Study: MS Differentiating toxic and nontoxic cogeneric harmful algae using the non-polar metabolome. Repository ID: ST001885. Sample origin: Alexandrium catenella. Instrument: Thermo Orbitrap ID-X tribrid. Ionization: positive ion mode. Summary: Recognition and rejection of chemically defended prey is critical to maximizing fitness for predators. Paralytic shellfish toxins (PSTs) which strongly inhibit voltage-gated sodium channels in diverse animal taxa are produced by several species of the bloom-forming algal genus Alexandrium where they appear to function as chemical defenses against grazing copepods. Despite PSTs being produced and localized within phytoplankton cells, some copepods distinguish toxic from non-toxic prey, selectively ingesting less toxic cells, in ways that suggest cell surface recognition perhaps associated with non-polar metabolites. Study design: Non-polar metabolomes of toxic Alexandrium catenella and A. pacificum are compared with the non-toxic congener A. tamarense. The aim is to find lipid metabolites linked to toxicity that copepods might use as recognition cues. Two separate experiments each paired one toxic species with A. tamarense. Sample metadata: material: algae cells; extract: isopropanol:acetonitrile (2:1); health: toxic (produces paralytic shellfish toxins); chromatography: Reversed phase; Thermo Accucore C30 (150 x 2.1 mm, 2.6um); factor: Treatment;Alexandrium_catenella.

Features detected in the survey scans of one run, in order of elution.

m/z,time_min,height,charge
1174.995,9.38,5.5e5,-
1100.979,9.39,3.8e6,1
956.864,9.39,1.1e6,1
1181.966,9.39,8.9e5,1
1105.935,9.39,8.3e5,1
1171.058,9.39,6.5e5,1
1155.950,9.40,2.7e6,1
1221.073,9.40,1.5e6,1
1235.089,9.40,1.0e6,1
1011.835,9.40,6.5e5,1
1185.073,9.40,5.9e5,1
1076.958,9.40,4.8e5,1
1145.042,9.40,4.8e5,-
1090.974,9.40,4.7e5,1
1129.935,9.41,9.5e5,1
1195.057,9.41,7.6e5,1
1261.105,9.41,4.6e5,1
1203.026,9.42,2.1e6,1
1064.958,9.42,1.5e6,1
1209.073,9.42,6.1e5,1
1247.089,9.42,5.7e5,1
892.833,9.42,5.4e5,1
1180.020,9.42,4.9e5,1
822.713,9.42,4.3e5,1
985.820,9.43,1.5e6,1
1050.943,9.43,1.4e6,1
906.885,9.43,1.2e6,1
841.762,9.43,1.0e6,1
920.901,9.43,9.3e5,1
960.932,9.43,8.7e5,-
916.870,9.43,4.4e5,1
1058.911,9.44,1.3e6,1
880.870,9.44,1.0e6,1
961.936,9.44,9.8e5,1
894.885,9.44,9.4e5,1
815.747,9.44,7.7e5,1
974.948,9.44,7.4e5,1
895.809,9.44,6.2e5,1
1000.927,9.44,4.5e5,1
864.838,9.45,1.1e6,1
1303.058,9.45,1.0e6,1
922.786,9.45,8.0e5,1
894.755,9.45,5.6e5,-
1329.073,9.45,5.3e5,1
1050.964,9.48,2.3e6,1
1081.935,9.48,2.2e6,1
1147.058,9.48,2.1e6,1
1161.073,9.48,1.7e6,1
937.820,9.48,1.1e6,1
1016.958,9.49,1.8e6,1
956.864,9.49,1.3e6,1
935.874,9.49,1.2e6,1
1126.995,9.49,9.6e5,1
983.884,9.49,9.5e5,1
832.812,9.49,4.2e5,1
1795.664,9.49,3.0e6,1
1002.943,9.49,2.0e6,1
1107.950,9.49,1.5e6,1
1154.014,9.49,8.3e5,1
1821.679,9.49,7.1e5,1
1800.619,9.49,5.0e5,1
1121.042,9.49,4.1e5,1
1173.073,9.50,1.6e6,1
1187.089,9.50,1.0e6,1
948.896,9.50,5.6e5,1
577.519,9.50,4.2e5,1
173.449,9.50,4.1e5,-
1229.042,9.51,1.4e6,1
950.911,9.51,1.3e6,1
962.911,9.51,1.1e6,1
964.927,9.51,8.7e5,1
806.796,9.51,8.0e5,1
938.854,9.51,5.7e5,1
1034.927,9.51,5.5e5,1
361.222,9.51,4.9e5,-
1333.250,9.52,1.3e6,1
1557.449,9.52,1.0e6,1
371.316,9.53,2.2e6,1
1969.835,9.53,2.0e6,1
279.159,9.53,1.6e6,1
982.880,9.53,1.5e6,-
338.342,9.53,1.0e6,1
1324.190,9.53,5.9e5,1
1359.266,9.53,5.6e5,1
1302.209,9.53,5.2e5,1
1974.791,9.53,4.5e5,1
369.352,9.54,2.8e6,1
668.634,9.54,2.6e6,1
1129.011,9.54,2.4e6,1
1957.835,9.54,8.9e5,1
1249.105,9.54,8.8e5,1
1211.001,9.54,6.0e5,1
1155.026,9.54,5.7e5,1
1209.997,9.54,4.8e5,-
1307.235,9.55,1.4e6,1
1183.982,9.55,1.3e6,1
1943.820,9.55,1.1e6,1
836.728,9.55,8.3e5,1
1281.219,9.55,6.6e5,1
1931.819,9.55,6.6e5,1
1263.120,9.55,6.3e5,1
1917.804,9.56,6.4e5,1
1973.854,9.56,5.3e5,1
1347.266,9.57,1.8e6,1
1267.203,9.57,8.2e5,1
1231.054,9.57,5.6e5,1
958.880,9.58,3.8e6,1
984.896,9.58,1.1e6,1
1119.005,9.58,7.9e5,1
1323.253,9.58,6.6e5,-
1039.866,9.58,6.5e5,1
1079.977,9.59,1.4e6,1
1092.990,9.59,1.3e6,1
1013.851,9.59,1.0e6,1
1375.297,9.59,5.3e5,1
1028.958,9.59,4.3e5,1
922.786,9.60,7.8e5,-
822.755,9.60,5.9e5,-
894.755,9.60,4.6e5,-
838.823,9.61,1.5e6,1
1060.927,9.61,6.0e5,1
1175.089,9.61,4.5e6,1
1109.966,9.61,4.3e6,1
1189.104,9.61,3.4e6,1
1149.072,9.61,4.1e5,1
1078.995,9.62,2.5e6,1
986.911,9.62,7.9e5,1
1135.982,9.63,1.2e6,1
1201.104,9.63,1.1e6,1
1030.974,9.63,9.9e5,1
1215.120,9.63,9.2e5,1
1157.042,9.63,8.6e5,1
1044.990,9.63,8.2e5,1
965.851,9.63,6.4e5,1
876.802,9.64,1.4e6,1
1257.073,9.64,1.3e6,1
922.786,9.64,1.0e6,1
822.755,9.64,9.3e5,1
850.786,9.64,9.3e5,1
848.771,9.64,9.2e5,1
894.755,9.64,8.4e5,-
868.739,9.64,5.4e5,-
1411.152,9.64,4.4e5,1
990.942,9.65,4.4e5,-
1018.974,9.66,4.7e6,1
939.835,9.66,3.4e6,1
978.942,9.66,7.0e5,1
913.820,9.66,4.3e5,1
992.958,9.67,5.8e5,1
1241.021,9.68,1.1e6,1
922.786,9.71,8.6e5,1
848.770,9.71,8.4e5,1
822.755,9.71,6.8e5,1
894.755,9.71,6.6e5,1
868.739,9.71,5.0e5,1
1403.328,9.72,3.7e6,1
1408.284,9.72,5.1e5,1
1386.302,9.72,4.8e5,1
1159.057,9.72,2.0e6,1
1036.927,9.72,9.5e5,1
1203.120,9.73,2.6e6,1
1137.997,9.73,2.5e6,1
1217.136,9.73,2.2e6,1
1377.313,9.73,1.7e6,1
1107.026,9.74,8.2e5,1
922.786,9.74,7.8e5,-
1088.958,9.74,7.5e5,1
894.755,9.74,4.3e5,-
1351.297,9.75,4.6e5,1
988.927,9.79,4.6e6,1
1059.005,9.79,5.4e5,1
1073.021,9.79,4.2e5,1
1032.989,9.80,4.5e6,1
1047.005,9.80,3.3e6,1
848.770,9.80,7.1e5,1
922.786,9.80,6.9e5,1
894.755,9.80,5.6e5,1
448.327,9.80,5.5e5,-
822.755,9.80,5.4e5,-
967.866,9.81,2.5e6,1
936.896,9.81,1.4e6,1
922.786,9.92,2.1e6,1
876.802,9.92,1.5e6,1
848.770,9.92,1.5e6,1
894.755,9.92,1.5e6,1
822.755,9.92,1.4e6,1
850.786,9.92,1.1e6,1
868.739,9.92,9.2e5,1
968.770,9.92,7.2e5,1
794.724,9.92,5.7e5,1
886.692,9.92,5.2e5,1
948.802,9.92,5.1e5,1
940.739,9.92,4.3e5,-
1119.020,9.92,4.1e5,1
990.942,9.95,7.8e5,1
922.786,9.98,1.6e6,1
876.802,9.98,1.3e6,1
848.771,9.98,1.2e6,1
894.755,9.98,1.2e6,1
822.755,9.98,1.1e6,1
